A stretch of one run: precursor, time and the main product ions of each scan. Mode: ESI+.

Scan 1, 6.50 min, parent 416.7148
414.874: 38 | 414.704: 34 | 351.154: 41 | 344.269: 53 | 343.185: 45 | 333.143: 54 | 332.805: 31 | 297.274: 100 | 281.058: 35 | 276.151: 41 | 231.210: 44 | 212.110: 35 | 178.192: 37 | 149.131: 34

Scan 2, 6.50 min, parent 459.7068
457.278: 49 | 457.142: 68 | 398.085: 70 | 383.156: 62 | 375.072: 51 | 371.977: 68 | 368.402: 79 | 362.049: 53 | 305.898: 64 | 283.080: 64 | 281.242: 75 | 265.057: 100 | 263.059: 72 | 135.116: 89

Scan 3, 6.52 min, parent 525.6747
523.322: 74 | 468.195: 100 | 428.288: 85 | 397.398: 77 | 359.147: 77 | 331.170: 71 | 255.226: 84 | 229.142: 69 | 228.023: 76 | 225.143: 71 | 190.123: 94 | 177.112: 71 | 139.078: 77 | 135.010: 100

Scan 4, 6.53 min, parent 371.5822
369.362: 75 | 349.996: 59 | 330.248: 71 | 329.261: 47 | 328.186: 71 | 320.167: 92 | 307.183: 63 | 283.261: 51 | 282.267: 59 | 275.196: 45 | 273.078: 57 | 149.890: 76 | 135.005: 100 | 97.101: 94

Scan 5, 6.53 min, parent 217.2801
212.217: 65 | 173.117: 100 | 142.003: 87 | 118.917: 92 | 95.977: 71 | 92.890: 73 | 89.001: 29

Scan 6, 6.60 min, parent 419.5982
417.382: 100 | 416.362: 41 | 400.259: 36 | 386.301: 44 | 383.206: 50 | 343.262: 38 | 326.732: 39 | 250.075: 42 | 232.127: 50 | 215.078: 37 | 168.969: 46 | 127.038: 51 | 125.099: 50 | 110.908: 37

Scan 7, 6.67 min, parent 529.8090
529.809: 57 | 490.805: 73 | 490.521: 72 | 395.240: 64 | 305.067: 56 | 292.122: 59 | 291.233: 100 | 275.196: 71 | 273.219: 59 | 227.120: 77 | 216.930: 77 | 149.092: 60 | 145.099: 59 | 93.034: 64

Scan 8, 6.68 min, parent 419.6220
417.418: 63 | 417.378: 100 | 417.138: 65 | 401.254: 65 | 393.131: 83 | 367.432: 96 | 361.950: 72 | 349.754: 96 | 341.267: 91 | 313.953: 91 | 295.258: 83 | 275.077: 78 | 222.138: 78 | 155.994: 61

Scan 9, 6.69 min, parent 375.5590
354.847: 78 | 353.144: 69 | 337.182: 62 | 334.149: 58 | 327.981: 55 | 309.276: 77 | 287.131: 65 | 277.272: 55 | 252.743: 68 | 174.872: 49 | 157.044: 63 | 136.977: 68 | 135.003: 62 | 115.888: 100

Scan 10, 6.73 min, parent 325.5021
323.868: 30 | 323.374: 29 | 303.290: 28 | 291.129: 28 | 286.107: 31 | 285.275: 100 | 264.008: 26 | 258.126: 28 | 251.152: 28 | 244.988: 31 | 223.084: 26 | 171.016: 27 | 153.916: 29 | 135.966: 25

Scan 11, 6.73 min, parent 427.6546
425.767: 80 | 424.774: 85 | 408.282: 89 | 388.093: 85 | 385.882: 100 | 382.715: 80 | 381.265: 96 | 354.371: 78 | 324.327: 100 | 277.159: 100 | 267.267: 78 | 181.157: 80 | 179.181: 85 | 127.040: 78

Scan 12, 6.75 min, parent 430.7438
429.196: 12 | 428.365: 14 | 410.407: 13 | 313.298: 13 | 312.297: 16 | 311.293: 100 | 294.243: 15 | 294.168: 13 | 268.266: 19 | 267.265: 20 | 226.949: 26 | 159.115: 12 | 143.012: 14 | 99.049: 14

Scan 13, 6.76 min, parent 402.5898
400.720: 95 | 400.684: 56 | 382.268: 73 | 345.254: 100 | 344.217: 88 | 317.204: 64 | 301.992: 58 | 283.253: 53 | 281.889: 95 | 276.200: 63 | 245.135: 63 | 199.109: 72 | 134.998: 63 | 120.988: 55

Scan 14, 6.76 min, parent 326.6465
285.299: 65 | 285.276: 71 | 267.263: 63 | 267.153: 88 | 262.062: 100 | 254.930: 100 | 249.216: 100 | 187.107: 69 | 167.947: 19 | 159.939: 69 | 122.026: 31 | 109.977: 87

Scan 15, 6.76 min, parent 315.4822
313.210: 100 | 300.349: 51 | 290.152: 44 | 269.160: 53 | 229.006: 38 | 167.035: 18 | 156.984: 38 | 156.205: 42 | 148.951: 39 | 97.922: 60

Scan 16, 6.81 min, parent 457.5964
455.267: 84 | 442.990: 60 | 413.254: 67 | 411.234: 100 | 315.172: 70 | 307.975: 65 | 280.232: 57 | 275.116: 70 | 262.939: 71 | 209.139: 81 | 208.110: 76 | 195.126: 75 | 133.087: 67 | 121.030: 68

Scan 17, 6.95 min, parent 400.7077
399.205: 45 | 395.445: 41 | 374.182: 43 | 364.259: 44 | 361.095: 36 | 339.252: 49 | 337.079: 37 | 315.005: 38 | 313.301: 37 | 312.309: 42 | 311.288: 100 | 281.249: 47 | 281.178: 40 | 199.070: 36

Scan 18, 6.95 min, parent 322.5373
311.083: 66 | 269.130: 64 | 263.960: 62 | 225.038: 54 | 214.082: 41 | 212.977: 57 | 211.132: 90 | 191.189: 100 | 163.072: 59 | 160.907: 44 | 160.135: 79 | 132.986: 80 | 125.019: 66 | 92.027: 46

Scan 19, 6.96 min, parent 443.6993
441.760: 89 | 409.659: 89 | 396.760: 83 | 365.205: 80 | 355.226: 100 | 353.200: 98 | 351.706: 87 | 315.005: 85 | 309.269: 100 | 285.236: 81 | 255.232: 87 | 225.107: 94 | 210.087: 76 | 130.052: 87

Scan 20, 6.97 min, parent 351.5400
349.271: 46 | 349.232: 100 | 349.181: 88 | 333.168: 48 | 331.300: 94 | 305.978: 47 | 295.276: 94 | 283.190: 53 | 283.150: 54 | 275.150: 45 | 188.129: 49 | 186.140: 49 | 129.071: 64 | 113.076: 52

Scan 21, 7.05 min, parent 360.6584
359.114: 66 | 358.372: 57 | 357.668: 83 | 353.234: 100 | 344.181: 79 | 339.653: 53 | 306.376: 87 | 299.261: 62 | 297.145: 64 | 268.297: 98 | 244.933: 85 | 226.953: 85 | 178.873: 47 | 175.924: 75

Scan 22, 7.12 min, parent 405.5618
403.286: 29 | 376.225: 19 | 347.225: 24 | 330.711: 18 | 326.276: 63 | 325.270: 100 | 313.274: 34 | 270.975: 16 | 239.228: 17 | 209.016: 21 | 208.200: 20 | 187.086: 20 | 143.081: 23 | 135.004: 20

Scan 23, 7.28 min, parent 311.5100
309.076: 67 | 275.275: 58 | 249.961: 50 | 241.189: 87 | 207.035: 100 | 107.084: 67

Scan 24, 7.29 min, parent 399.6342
397.747: 96 | 397.200: 72 | 374.759: 76 | 347.195: 70 | 329.243: 74 | 310.300: 81 | 304.824: 72 | 272.086: 100 | 254.933: 85 | 231.285: 68 | 172.792: 96 | 143.121: 81 | 141.061: 78 | 119.086: 94

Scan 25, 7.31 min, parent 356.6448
354.267: 12 | 340.345: 8 | 339.346: 17 | 338.340: 100 | 331.305: 13 | 321.314: 9 | 313.278: 7 | 303.300: 7 | 297.250: 6 | 282.280: 7 | 227.255: 7 | 227.213: 8 | 170.148: 7 | 97.105: 8

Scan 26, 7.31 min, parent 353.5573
339.352: 14 | 338.342: 100 | 337.097: 17 | 331.300: 33 | 321.313: 43 | 314.323: 15 | 313.295: 12 | 303.312: 15 | 299.336: 16 | 263.256: 12 | 226.217: 13 | 221.921: 14 | 195.104: 16 | 153.129: 12

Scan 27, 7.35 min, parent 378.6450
377.101: 85 | 376.306: 78 | 376.213: 65 | 372.445: 39 | 366.160: 50 | 300.275: 41 | 293.173: 28 | 254.251: 70 | 204.180: 43 | 188.121: 89 | 185.093: 52 | 158.967: 100

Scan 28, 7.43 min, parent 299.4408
297.240: 100 | 296.777: 28 | 265.008: 13 | 257.305: 65 | 181.155: 64 | 164.150: 58 | 136.840: 64 | 110.977: 77

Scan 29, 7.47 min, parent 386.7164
384.211: 30 | 384.180: 28 | 368.390: 100 | 368.030: 8 | 361.132: 48 | 338.373: 59 | 254.889: 67 | 235.031: 51 | 224.748: 43 | 191.065: 38 | 155.081: 52 | 153.021: 43 | 115.078: 66

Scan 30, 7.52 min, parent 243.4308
226.841: 100 | 201.183: 61 | 199.803: 69 | 199.115: 61 | 178.110: 63 | 160.140: 83 | 159.992: 100 | 159.135: 69 | 153.147: 88 | 130.011: 90 | 122.105: 80 | 121.098: 66 | 117.092: 73 | 103.072: 73

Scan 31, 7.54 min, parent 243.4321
241.161: 56 | 223.194: 96 | 200.127: 62 | 198.111: 88 | 185.128: 100 | 173.075: 90 | 171.136: 92 | 162.909: 88 | 159.137: 88 | 145.120: 92 | 139.113: 96 | 127.971: 96 | 127.110: 76 | 123.131: 90

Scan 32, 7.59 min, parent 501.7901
499.321: 71 | 498.604: 85 | 472.535: 100 | 421.260: 67 | 393.249: 61 | 368.222: 61 | 352.404: 99 | 304.331: 59 | 278.809: 61 | 278.742: 77 | 242.783: 56 | 232.082: 58 | 129.986: 59 | 122.094: 59

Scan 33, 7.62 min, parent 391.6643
389.431: 68 | 389.396: 82 | 389.294: 73 | 389.251: 63 | 374.729: 73 | 361.265: 61 | 351.728: 100 | 333.146: 70 | 264.009: 59 | 195.120: 82 | 177.116: 52 | 133.087: 77 | 91.051: 75 | 85.001: 54

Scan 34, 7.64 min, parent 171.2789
154.967: 66 | 128.988: 100 | 104.917: 18

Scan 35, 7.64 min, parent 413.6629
411.307: 48 | 396.051: 60 | 395.323: 48 | 373.155: 44 | 371.152: 62 | 369.066: 90 | 353.260: 63 | 341.204: 46 | 191.079: 92 | 188.025: 46 | 181.007: 48 | 170.899: 54 | 167.172: 100 | 131.088: 82

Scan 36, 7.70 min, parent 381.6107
363.280: 76 | 341.205: 73 | 315.005: 48 | 313.209: 100 | 307.194: 60 | 293.184: 39 | 277.061: 82 | 257.226: 43 | 243.993: 54 | 233.223: 43 | 210.047: 58 | 205.048: 84 | 184.888: 52 | 172.798: 63

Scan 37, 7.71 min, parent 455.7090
453.305: 76 | 438.189: 66 | 413.178: 69 | 350.953: 86 | 324.840: 93 | 317.138: 75 | 312.067: 100 | 311.056: 63 | 306.152: 95 | 297.241: 66 | 221.137: 75 | 218.968: 58 | 210.113: 64 | 138.135: 76

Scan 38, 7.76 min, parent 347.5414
345.249: 75 | 345.211: 75 | 345.166: 83 | 345.103: 54 | 344.793: 92 | 325.151: 87 | 315.188: 94 | 310.214: 71 | 305.241: 58 | 301.212: 87 | 300.849: 100 | 288.062: 73 | 278.260: 73 | 227.051: 79

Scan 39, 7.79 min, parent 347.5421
345.144: 75 | 343.841: 73 | 333.157: 79 | 327.279: 59 | 312.095: 100 | 302.224: 19 | 289.147: 52 | 254.187: 54 | 242.278: 8 | 229.031: 40 | 215.049: 51 | 213.773: 70 | 171.050: 8 | 107.967: 62

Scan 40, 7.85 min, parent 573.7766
570.876: 72 | 570.753: 67 | 570.339: 84 | 535.332: 72 | 518.848: 87 | 511.803: 98 | 399.256: 100 | 385.792: 69 | 289.150: 73 | 257.114: 69 | 245.231: 83 | 239.092: 70 | 151.029: 72 | 118.882: 73

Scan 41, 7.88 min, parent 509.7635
507.329: 75 | 493.415: 48 | 474.292: 52 | 467.794: 73 | 451.780: 55 | 427.900: 51 | 384.742: 60 | 315.005: 55 | 303.148: 80 | 291.194: 52 | 290.105: 53 | 226.949: 100 | 213.105: 45 | 105.070: 59

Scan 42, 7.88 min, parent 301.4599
263.153: 75 | 259.246: 69 | 258.248: 78 | 257.245: 78 | 217.883: 73 | 167.105: 100 | 162.909: 80

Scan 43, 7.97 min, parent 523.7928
521.394: 26 | 521.341: 100 | 520.336: 24 | 520.209: 21 | 516.332: 22 | 506.197: 19 | 409.852: 24 | 354.034: 28 | 295.166: 23 | 259.131: 26 | 214.921: 23 | 199.171: 30 | 169.083: 23 | 97.115: 27

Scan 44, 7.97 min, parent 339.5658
336.692: 85 | 336.272: 35 | 334.309: 33 | 327.808: 48 | 321.314: 76 | 321.275: 72 | 303.308: 72 | 243.177: 91 | 224.221: 100 | 183.058: 33 | 172.037: 80 | 166.042: 78 | 135.012: 72 | 107.062: 67

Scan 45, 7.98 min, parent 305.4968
303.138: 92 | 303.098: 87 | 293.009: 23 | 290.054: 69 | 286.861: 69 | 266.153: 52 | 218.888: 79 | 172.097: 100 | 163.112: 60 | 151.071: 77 | 132.983: 50

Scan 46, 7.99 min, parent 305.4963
303.679: 100 | 303.100: 90 | 249.122: 51

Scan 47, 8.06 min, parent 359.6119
357.197: 14 | 342.304: 27 | 341.306: 100 | 316.309: 15 | 297.814: 14 | 269.297: 18 | 268.280: 14 | 267.269: 50 | 265.235: 15 | 255.321: 15 | 249.260: 14 | 123.117: 18 | 97.101: 18 | 95.089: 14

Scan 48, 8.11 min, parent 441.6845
439.362: 100 | 430.340: 59 | 421.145: 79 | 387.322: 64 | 381.296: 71 | 373.274: 70 | 362.832: 70 | 356.118: 61 | 315.234: 86 | 290.227: 79 | 254.092: 77 | 216.180: 66 | 176.084: 62 | 127.957: 79

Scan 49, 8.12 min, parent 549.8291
547.985: 77 | 547.375: 83 | 505.257: 88 | 452.313: 88 | 401.342: 85 | 394.741: 79 | 364.900: 100 | 332.235: 90 | 270.984: 92 | 253.139: 88 | 232.910: 83 | 151.903: 81 | 132.986: 71 | 114.060: 96

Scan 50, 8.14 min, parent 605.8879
605.893: 100 | 604.386: 20 | 603.881: 17 | 603.398: 42 | 581.784: 17 | 579.579: 19 | 500.693: 17 | 444.398: 18 | 427.888: 19 | 389.274: 18 | 315.230: 18 | 307.239: 17 | 287.181: 22 | 149.136: 17

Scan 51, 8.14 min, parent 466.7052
464.385: 67 | 464.341: 100 | 463.778: 74 | 456.295: 75 | 435.211: 74 | 431.380: 87 | 426.157: 67 | 398.378: 72 | 267.208: 72 | 249.182: 70 | 235.165: 95 | 203.178: 70 | 187.093: 72 | 149.136: 87

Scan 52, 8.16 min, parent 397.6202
395.425: 54 | 395.215: 61 | 387.850: 74 | 377.986: 88 | 371.339: 53 | 357.200: 72 | 336.309: 100 | 327.941: 95 | 327.228: 72 | 305.268: 63 | 304.959: 74 | 284.031: 81 | 232.079: 56 | 215.245: 49

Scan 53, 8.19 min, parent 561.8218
560.168: 58 | 559.834: 68 | 559.370: 75 | 559.139: 47 | 558.701: 62 | 558.414: 47 | 558.376: 54 | 496.747: 52 | 397.262: 64 | 321.127: 52 | 311.297: 52 | 309.187: 57 | 288.916: 100 | 135.003: 77

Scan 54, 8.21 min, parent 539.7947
537.879: 68 | 537.831: 57 | 537.372: 100 | 528.032: 63 | 435.318: 55 | 404.916: 69 | 400.899: 60 | 342.149: 72 | 327.290: 52 | 305.115: 74 | 271.226: 57 | 219.108: 63 | 202.992: 54 | 135.004: 85

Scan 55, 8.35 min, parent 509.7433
508.236: 38 | 507.792: 40 | 507.666: 45 | 507.411: 32 | 507.323: 100 | 501.321: 50 | 448.813: 40 | 405.273: 37 | 389.694: 36 | 381.292: 34 | 310.277: 38 | 304.136: 36 | 237.217: 42 | 173.083: 50

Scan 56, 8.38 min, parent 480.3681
478.661: 71 | 472.302: 63 | 472.237: 89 | 465.346: 65 | 411.905: 58 | 364.882: 66 | 353.312: 95 | 346.065: 62 | 307.194: 75 | 242.919: 71 | 177.116: 100 | 175.109: 60 | 145.104: 74 | 79.993: 58

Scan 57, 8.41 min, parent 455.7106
453.323: 66 | 451.696: 49 | 425.267: 84 | 396.812: 40 | 368.829: 57 | 335.923: 41 | 313.306: 71 | 273.048: 40 | 259.045: 40 | 221.048: 50 | 197.227: 56 | 187.093: 100 | 175.086: 41 | 127.146: 57

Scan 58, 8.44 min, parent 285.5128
283.221: 61 | 215.055: 85 | 209.191: 36 | 187.162: 46 | 162.052: 56 | 147.078: 80 | 141.134: 8 | 125.095: 72 | 121.105: 100 | 103.077: 56

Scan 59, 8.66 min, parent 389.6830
387.211: 45 | 380.965: 51 | 347.289: 37 | 313.312: 45 | 295.298: 46 | 255.267: 100 | 197.232: 75 | 165.064: 43 | 155.177: 39 | 153.169: 44 | 149.022: 77 | 142.164: 39 | 127.159: 35 | 116.972: 37

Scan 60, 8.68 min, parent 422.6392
400.235: 60 | 381.355: 64 | 378.826: 80 | 367.078: 78 | 356.070: 76 | 353.271: 66 | 353.095: 58 | 352.908: 100 | 339.263: 72 | 339.164: 70 | 336.937: 86 | 248.263: 60 | 227.195: 64 | 127.150: 74

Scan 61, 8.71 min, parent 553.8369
551.680: 44 | 551.626: 79 | 551.350: 53 | 551.340: 100 | 550.626: 79 | 550.536: 44 | 532.036: 55 | 523.581: 44 | 493.662: 55 | 489.362: 51 | 388.850: 50 | 193.144: 45 | 135.001: 44 | 123.116: 43

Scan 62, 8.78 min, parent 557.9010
556.315: 49 | 555.874: 56 | 554.887: 100 | 554.386: 81 | 526.301: 64 | 522.256: 47 | 488.336: 62 | 474.937: 42 | 352.825: 48 | 336.119: 46 | 298.187: 55 | 270.986: 62 | 226.946: 45 | 101.929: 42

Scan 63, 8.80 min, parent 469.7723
468.188: 80 | 467.355: 69 | 467.241: 82 | 466.801: 87 | 457.307: 60 | 454.703: 60 | 427.127: 76 | 293.255: 67 | 265.968: 73 | 242.005: 67 | 215.213: 80 | 200.952: 67 | 177.903: 100 | 135.001: 58

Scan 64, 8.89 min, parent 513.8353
511.389: 69 | 511.275: 79 | 510.862: 81 | 493.794: 72 | 475.445: 69 | 459.432: 95 | 435.244: 79 | 345.961: 71 | 313.981: 98 | 309.981: 98 | 306.876: 74 | 280.238: 67 | 270.973: 100 | 167.205: 71

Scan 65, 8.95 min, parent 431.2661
429.373: 22 | 429.332: 24 | 413.351: 8 | 411.307: 11 | 388.842: 10 | 369.192: 8 | 362.924: 37 | 294.935: 28 | 285.001: 9 | 265.099: 9 | 259.124: 9 | 226.952: 100 | 175.881: 8 | 158.967: 14

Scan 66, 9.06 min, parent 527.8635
526.290: 100 | 525.294: 98 | 524.915: 41 | 524.109: 49 | 513.068: 40 | 459.338: 42 | 458.933: 47 | 457.192: 55 | 449.407: 42 | 440.519: 48 | 433.321: 50 | 423.729: 46 | 327.927: 50 | 252.876: 41

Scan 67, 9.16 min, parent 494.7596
493.230: 40 | 492.309: 36 | 457.312: 42 | 453.155: 38 | 430.910: 49 | 423.327: 57 | 362.979: 46 | 362.922: 100 | 362.843: 48 | 345.036: 46 | 270.977: 49 | 270.954: 52 | 226.951: 93 | 177.110: 55

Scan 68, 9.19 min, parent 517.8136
515.348: 60 | 513.464: 42 | 450.816: 46 | 446.964: 59 | 389.093: 45 | 371.236: 47 | 315.009: 100 | 311.929: 53 | 270.974: 42 | 244.991: 40 | 228.107: 44 | 226.950: 92 | 161.930: 54 | 158.959: 42

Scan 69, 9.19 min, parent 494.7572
492.305: 51 | 468.344: 42 | 451.353: 37 | 430.912: 95 | 428.909: 41 | 424.930: 40 | 403.344: 47 | 362.923: 100 | 357.158: 47 | 294.957: 45 | 226.957: 75 | 158.963: 44 | 132.992: 38 | 90.973: 47

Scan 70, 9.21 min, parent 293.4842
291.158: 39 | 291.138: 41 | 275.226: 42 | 273.208: 38 | 236.137: 30 | 226.953: 100 | 161.139: 40 | 160.131: 99 | 158.964: 94 | 148.903: 59 | 142.124: 43 | 135.010: 47 | 121.931: 37 | 77.924: 37

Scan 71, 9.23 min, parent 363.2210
361.281: 10 | 361.150: 18 | 361.112: 16 | 360.359: 8 | 306.163: 13 | 294.934: 6 | 269.281: 4 | 237.131: 5 | 227.957: 9 | 226.951: 100 | 226.911: 10 | 161.020: 8 | 158.962: 15 | 148.835: 9

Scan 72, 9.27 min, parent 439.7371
437.818: 36 | 437.356: 33 | 437.236: 100 | 418.182: 39 | 371.167: 30 | 343.841: 33 | 323.790: 48 | 286.945: 41 | 217.076: 33 | 208.854: 48 | 204.943: 35 | 199.090: 33 | 184.890: 43 | 123.041: 40

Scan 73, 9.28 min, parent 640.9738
639.404: 100 | 638.734: 24 | 638.407: 24 | 637.307: 24 | 562.357: 27 | 361.205: 27 | 300.994: 29 | 285.068: 27 | 283.264: 37 | 270.970: 23 | 255.230: 30 | 245.998: 23 | 226.949: 51 | 135.003: 24

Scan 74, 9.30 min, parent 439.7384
437.486: 26 | 437.290: 17 | 437.282: 21 | 437.235: 100 | 392.943: 37 | 371.299: 29 | 346.381: 25 | 338.869: 27 | 315.225: 12 | 304.891: 24 | 259.077: 20 | 239.937: 25 | 123.099: 26 | 119.852: 25

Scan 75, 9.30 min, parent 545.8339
544.291: 28 | 543.888: 32 | 543.656: 30 | 543.389: 100 | 510.343: 28 | 503.963: 29 | 501.893: 26 | 498.325: 30 | 481.262: 46 | 430.961: 25 | 406.947: 36 | 270.976: 45 | 265.197: 30 | 261.147: 28

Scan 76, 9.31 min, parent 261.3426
259.113: 100 | 258.837: 12 | 258.725: 83 | 244.134: 14 | 215.915: 88 | 204.024: 40 | 166.161: 52 | 140.144: 43

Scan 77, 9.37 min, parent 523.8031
521.852: 60 | 521.386: 100 | 521.175: 66 | 520.898: 63 | 508.837: 60 | 458.333: 87 | 441.797: 57 | 348.155: 57 | 335.751: 60 | 271.889: 57 | 270.245: 60 | 254.248: 66 | 226.947: 63 | 217.096: 78

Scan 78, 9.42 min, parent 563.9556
561.395: 39 | 561.225: 22 | 497.338: 27 | 496.659: 24 | 430.912: 27 | 362.923: 100 | 288.971: 23 | 255.268: 30 | 226.951: 94 | 198.226: 22 | 197.223: 34 | 196.181: 27 | 175.135: 23 | 141.165: 24

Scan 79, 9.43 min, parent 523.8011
521.359: 66 | 512.316: 74 | 509.394: 69 | 457.929: 67 | 456.869: 100 | 439.205: 69 | 406.961: 72 | 359.098: 95 | 347.009: 91 | 342.300: 76 | 320.868: 90 | 303.935: 67 | 274.998: 74 | 243.953: 66

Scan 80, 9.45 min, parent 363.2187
361.227: 7 | 361.151: 11 | 294.949: 10 | 294.930: 6 | 267.974: 7 | 226.951: 100 | 226.806: 8 | 217.197: 6 | 189.009: 7 | 187.889: 7 | 170.162: 8 | 158.962: 13 | 151.101: 8 | 90.977: 7

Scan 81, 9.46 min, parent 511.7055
509.319: 21 | 509.288: 24 | 508.334: 32 | 508.287: 30 | 478.745: 24 | 423.195: 27 | 377.230: 25 | 332.882: 20 | 309.984: 22 | 270.983: 22 | 226.944: 19 | 142.936: 100 | 135.008: 23 | 109.101: 24

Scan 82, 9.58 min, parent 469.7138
467.379: 66 | 467.339: 53 | 467.235: 71 | 426.031: 59 | 401.945: 60 | 374.775: 74 | 329.175: 53 | 307.361: 59 | 295.217: 78 | 265.960: 100 | 259.077: 71 | 246.961: 65 | 226.945: 57 | 197.971: 53

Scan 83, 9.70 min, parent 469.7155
467.815: 57 | 427.282: 54 | 411.213: 55 | 330.178: 76 | 325.165: 57 | 294.939: 58 | 268.954: 65 | 266.288: 53 | 265.960: 100 | 249.973: 55 | 200.956: 64 | 177.173: 54 | 171.000: 58 | 132.985: 53

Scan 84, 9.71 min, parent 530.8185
529.299: 100 | 528.410: 47 | 498.913: 47 | 465.095: 49 | 433.813: 47 | 394.211: 62 | 392.885: 47 | 372.452: 57 | 362.927: 64 | 361.099: 60 | 269.150: 62 | 226.948: 88 | 158.961: 60 | 93.984: 64

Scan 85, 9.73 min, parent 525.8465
523.366: 53 | 523.266: 91 | 522.911: 85 | 522.591: 51 | 522.256: 57 | 509.168: 100 | 459.948: 51 | 454.914: 53 | 389.214: 68 | 388.850: 53 | 345.905: 72 | 318.868: 70 | 259.041: 66 | 252.866: 41

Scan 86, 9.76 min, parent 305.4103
303.142: 93 | 303.107: 84 | 283.250: 33 | 261.155: 70 | 260.134: 100 | 219.100: 75 | 163.013: 53

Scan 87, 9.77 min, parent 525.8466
523.025: 96 | 491.746: 79 | 390.846: 100 | 388.871: 94 | 388.839: 73 | 387.314: 92 | 324.004: 73 | 303.935: 85 | 259.111: 92 | 256.958: 96 | 227.141: 79 | 219.937: 81 | 217.102: 85 | 162.939: 73

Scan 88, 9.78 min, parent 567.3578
565.450: 19 | 565.342: 19 | 542.629: 18 | 536.815: 18 | 431.914: 29 | 430.911: 67 | 410.928: 18 | 362.927: 100 | 294.935: 19 | 226.951: 85 | 186.960: 21 | 162.062: 18 | 158.968: 17 | 111.945: 18

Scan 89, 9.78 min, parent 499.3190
497.218: 8 | 496.810: 5 | 496.655: 7 | 463.492: 6 | 430.910: 7 | 364.889: 5 | 362.926: 15 | 333.934: 6 | 294.935: 7 | 227.955: 7 | 226.949: 100 | 185.072: 5 | 171.003: 8 | 158.961: 11

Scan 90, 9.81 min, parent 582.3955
579.356: 71 | 579.225: 100 | 564.374: 77 | 551.311: 85 | 514.887: 70 | 509.423: 74 | 447.906: 76 | 377.082: 67 | 362.925: 83 | 244.161: 65 | 225.098: 68 | 216.019: 71 | 135.005: 70 | 107.965: 61

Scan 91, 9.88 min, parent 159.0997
146.084: 100 | 122.092: 49 | 90.973: 56

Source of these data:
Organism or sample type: Homo sapiens
Acquired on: maXis
Extract: ethanol-water (1:1)
Method: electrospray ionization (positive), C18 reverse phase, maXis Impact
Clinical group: healthy
Material: skin swab
Project: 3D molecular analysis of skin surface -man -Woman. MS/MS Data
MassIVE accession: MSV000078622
